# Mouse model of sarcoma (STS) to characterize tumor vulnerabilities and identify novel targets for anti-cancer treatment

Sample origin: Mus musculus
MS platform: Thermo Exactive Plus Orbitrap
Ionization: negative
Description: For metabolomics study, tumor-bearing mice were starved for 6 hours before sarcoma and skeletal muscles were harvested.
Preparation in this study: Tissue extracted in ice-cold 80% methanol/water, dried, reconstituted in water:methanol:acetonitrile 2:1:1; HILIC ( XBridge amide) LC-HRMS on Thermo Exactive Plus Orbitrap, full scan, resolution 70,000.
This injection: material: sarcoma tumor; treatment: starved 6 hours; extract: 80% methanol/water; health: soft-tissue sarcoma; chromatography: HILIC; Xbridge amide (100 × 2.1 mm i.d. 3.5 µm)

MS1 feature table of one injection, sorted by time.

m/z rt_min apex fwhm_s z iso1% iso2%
210.039 3.65 1.6e4 9 - - -
351.060 3.65 1.4e4 8 - - -
338.073 3.65 1.4e4 8 - - -
102.056 3.65 1.4e4 9 - - -
246.006 3.65 1.4e4 13 - - -
127.076 3.65 1.3e4 11 - - -
188.101 3.65 1.2e4 9 - - -
138.033 3.65 1.2e4 8 - - -
121.999 3.65 1.2e4 11 - - -
127.015 3.65 1.2e4 6 - - -
130.992 3.65 1.2e4 19 - - -
157.025 3.65 1.1e4 11 - - -
217.083 3.67 2.0e5 11 1 20 5
165.005 3.67 1.8e5 10 - - -
133.052 3.67 1.5e5 10 - - -
161.046 3.67 1.1e5 18 - - -
305.045 3.67 1.1e5 18 - - -
287.052 3.67 1.1e5 10 1 15 -
251.104 3.67 9.1e4 11 1 14 -
88.004 3.67 7.8e4 9 - - -
247.014 3.67 6.0e4 11 - - -
223.076 3.67 5.1e4 10 - - -
320.063 3.67 4.7e4 11 - - -
144.506 3.67 3.6e4 9 - - -
190.036 3.67 3.5e4 15 - - -
151.985 3.67 3.2e4 10 - - -
197.022 3.67 2.8e4 14 - - -
175.018 3.67 2.8e4 13 - - -
149.987 3.67 2.7e4 9 - - -
95.952 3.67 2.7e4 69 - - -
120.038 3.67 2.5e4 18 - - -
175.033 3.67 2.2e4 14 - - -
199.072 3.67 2.0e4 11 - - -
347.146 3.67 1.7e4 8 - - -
204.008 3.67 1.7e4 14 - - -
193.037 3.67 1.7e4 9 - - -
96.020 3.67 1.6e4 5 - - -
132.030 3.67 1.5e4 14 - - -
226.012 3.67 1.5e4 14 - - -
114.020 3.67 1.3e4 26 - - -
